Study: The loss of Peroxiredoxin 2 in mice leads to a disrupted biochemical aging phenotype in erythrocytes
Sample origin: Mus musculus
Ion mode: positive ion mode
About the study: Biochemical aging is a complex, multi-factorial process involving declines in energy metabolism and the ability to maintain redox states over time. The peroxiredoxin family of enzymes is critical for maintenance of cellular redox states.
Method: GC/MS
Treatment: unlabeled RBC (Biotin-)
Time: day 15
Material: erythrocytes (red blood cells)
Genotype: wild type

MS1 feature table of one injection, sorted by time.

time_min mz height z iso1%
5.57 149.1 9.9e4 - -
5.57 232.0 8.5e4 - -
5.57 217.1 8.5e4 - -
5.57 158.0 8.3e4 1 16
5.57 103.0 7.4e4 - -
5.57 101.0 7.2e4 - -
5.57 175.2 7.1e4 - -
5.57 246.8 7.0e4 - -
5.57 132.0 6.6e4 - -
5.57 55.1 6.2e4 - -
5.57 174.3 6.1e4 - -
5.57 195.0 6.0e4 - -
5.57 117.2 6.0e4 - -
5.57 188.4 1.5e5 - -
5.57 204.6 8.5e4 - -
5.57 86.4 6.3e4 - -
5.58 146.5 2.1e5 - -
5.58 170.2 6.2e4 - -
5.59 120.1 7.5e4 - -
5.61 206.6 1.8e5 - -
5.62 96.1 7.0e4 - -
5.62 197.2 1.2e5 - -
5.62 68.7 7.9e4 - -
5.62 78.1 7.0e4 - -
5.63 56.1 7.3e4 - -
5.63 188.2 1.1e5 - -
5.64 266.2 2.5e5 1 25
5.64 193.0 2.0e5 - -
5.64 145.2 1.3e5 - -
5.64 66.0 1.3e5 - -
5.64 242.0 1.2e5 - -
5.64 168.2 1.2e5 - -
5.64 119.0 9.1e4 - -
5.64 134.1 8.8e4 - -
5.64 114.8 8.7e4 - -
5.64 130.2 6.7e4 - -
5.64 100.0 2.7e5 1 13
5.64 131.0 2.5e5 - -
5.64 146.0 2.5e5 - -
5.64 177.2 2.2e5 - -
5.64 133.1 2.2e5 - -
5.64 243.2 1.9e5 1 22
5.64 158.0 1.8e5 - -
5.64 221.2 1.7e5 - -
5.64 58.1 1.6e5 - -
5.64 152.1 1.5e5 - -
5.64 76.0 1.5e5 - -
5.64 191.2 1.3e5 - -
5.64 59.1 1.3e5 - -
5.64 175.2 1.3e5 - -
5.64 178.1 1.3e5 - -
5.64 117.0 1.2e5 - -
5.64 135.0 1.2e5 - -
5.64 132.1 1.1e5 - -
5.64 173.2 1.0e5 - -
5.64 150.2 9.7e4 - -
5.64 222.2 9.6e4 - -
5.64 153.1 9.3e4 - -
5.64 176.3 9.1e4 - -
5.64 70.1 9.1e4 - -
5.64 242.5 7.8e4 - -
5.64 115.2 7.5e4 - -
5.64 224.1 6.9e4 - -
5.64 96.4 6.6e4 - -
5.64 179.1 6.1e4 - -
5.64 71.2 1.6e5 - -
5.64 283.1 9.9e4 - -
5.64 265.1 6.7e4 - -
5.65 282.2 1.8e5 - -
5.65 120.2 9.4e4 - -
5.65 369.1 8.8e4 - -
5.65 205.1 8.6e4 - -
5.65 66.9 6.0e4 - -
5.65 206.4 1.1e5 - -
5.69 209.1 1.0e5 - -
5.69 96.2 6.4e4 - -
5.69 56.1 1.5e5 - -
5.70 392.2 8.5e4 - -
5.70 70.0 7.3e4 - -
5.70 58.3 6.1e4 - -
5.70 193.1 7.6e4 - -
5.70 205.7 6.2e4 - -
5.72 86.1 8.6e4 - -
5.72 132.9 6.4e4 - -
5.73 149.1 9.2e4 - -
5.74 144.1 1.0e5 - -
5.74 221.1 6.1e4 - -
5.74 206.4 6.4e4 - -
5.75 130.1 1.9e5 - -
5.75 174.2 1.3e5 - -
5.75 202.2 1.1e5 - -
5.75 131.1 8.5e4 - -
5.75 57.1 7.7e4 - -
5.76 133.1 1.1e5 - -
5.76 117.1 7.0e4 - -
5.77 145.8 1.2e5 - -
5.77 146.2 1.4e5 - -
5.77 51.2 6.0e4 - -
5.79 255.2 1.9e5 1 14
5.79 227.1 1.3e5 1 13
5.79 225.4 6.2e4 - -
5.80 133.0 1.8e5 - -
5.80 57.1 6.9e4 - -
5.81 131.0 6.4e4 - -
5.82 173.8 2.4e5 - -
5.82 193.1 6.8e4 - -
5.82 72.1 2.2e5 - -
5.82 253.3 1.7e5 1 23
5.82 161.0 6.6e4 - -
5.82 267.1 6.0e4 - -
5.82 56.0 7.8e4 - -
5.82 59.2 7.7e4 - -
5.82 171.8 7.3e4 - -
5.83 66.1 6.4e4 - -
5.84 191.1 1.6e5 - -
5.84 192.2 1.0e5 - -
5.86 191.5 6.5e4 - -
5.86 221.1 7.9e4 - -
5.86 68.7 7.1e4 - -
5.87 71.3 6.4e4 - -
5.89 206.1 9.5e4 - -
5.93 170.1 7.8e4 - -
5.93 189.2 7.6e4 - -
5.95 96.0 6.3e4 - -
5.95 146.1 7.6e4 - -
5.97 98.1 9.9e4 - -
5.97 210.3 8.0e4 - -
5.98 68.3 7.6e4 - -
5.99 130.2 1.5e5 - -
5.99 65.4 1.0e5 - -
5.99 189.8 1.0e5 - -
5.99 100.1 9.6e4 - -
5.99 170.3 9.0e4 - -
5.99 57.1 7.0e4 - -
5.99 66.1 2.2e5 - -
5.99 72.1 1.9e5 - -
5.99 131.1 1.6e5 - -
5.99 99.1 1.4e5 - -
5.99 59.1 1.3e5 - -
5.99 172.2 1.3e5 - -
5.99 173.1 1.1e5 - -
5.99 87.1 1.0e5 - -
5.99 132.1 7.5e4 - -
6.00 188.2 2.0e5 - -
6.00 71.2 1.1e5 - -
6.00 58.1 1.0e5 - -
6.00 133.1 8.9e4 - -
6.00 145.3 1.4e5 - -
6.00 70.1 7.9e4 - -
6.01 56.1 7.5e4 - -
6.01 112.0 6.3e4 - -
6.01 114.3 6.1e4 - -
6.02 116.0 7.0e4 - -
6.03 120.0 6.5e4 - -
6.03 193.1 1.0e5 - -
6.03 130.9 7.7e4 - -
6.04 192.2 2.4e5 - -
6.04 105.1 9.1e4 - -
6.04 163.0 7.2e4 1 8
6.04 135.1 6.6e4 - -
6.04 281.1 1.2e5 - -
6.04 72.2 1.2e5 - -
6.04 179.1 1.1e5 - -
6.04 83.4 7.0e4 - -
6.05 206.3 1.0e5 - -
6.06 221.2 6.2e4 - -
6.06 86.2 1.0e5 - -
6.08 237.2 7.5e4 - -
6.08 236.8 7.6e4 - -
6.09 69.3 8.2e4 - -
6.10 191.1 1.4e5 - -
6.10 282.1 7.3e4 - -
6.11 76.0 1.0e5 - -
6.13 216.3 1.3e5 1 16
6.13 84.1 7.6e4 - -
6.13 146.2 6.6e4 - -
6.13 72.0 2.1e5 - -
6.13 56.1 9.1e4 - -
6.13 99.2 8.6e4 - -
6.13 71.1 7.0e4 - -
6.14 146.5 9.8e4 - -
6.14 58.1 9.5e4 - -
6.14 115.1 1.8e5 - -
6.14 128.0 1.6e5 - -
6.14 114.1 9.3e4 - -
6.14 143.0 8.4e4 - -
6.15 96.1 7.7e4 - -
6.15 71.5 6.4e4 - -
6.16 205.7 6.1e4 - -
6.16 201.2 6.1e4 - -
6.17 174.3 9.0e4 - -
6.19 114.2 1.4e5 - -
6.19 291.8 2.4e5 - -
6.19 310.4 2.2e5 - -
6.19 68.6 1.2e5 - -
6.19 308.8 1.1e5 - -
6.19 309.3 1.0e5 - -
6.19 127.5 9.3e4 - -
6.19 99.0 7.7e4 - -
6.19 264.8 6.9e4 - -
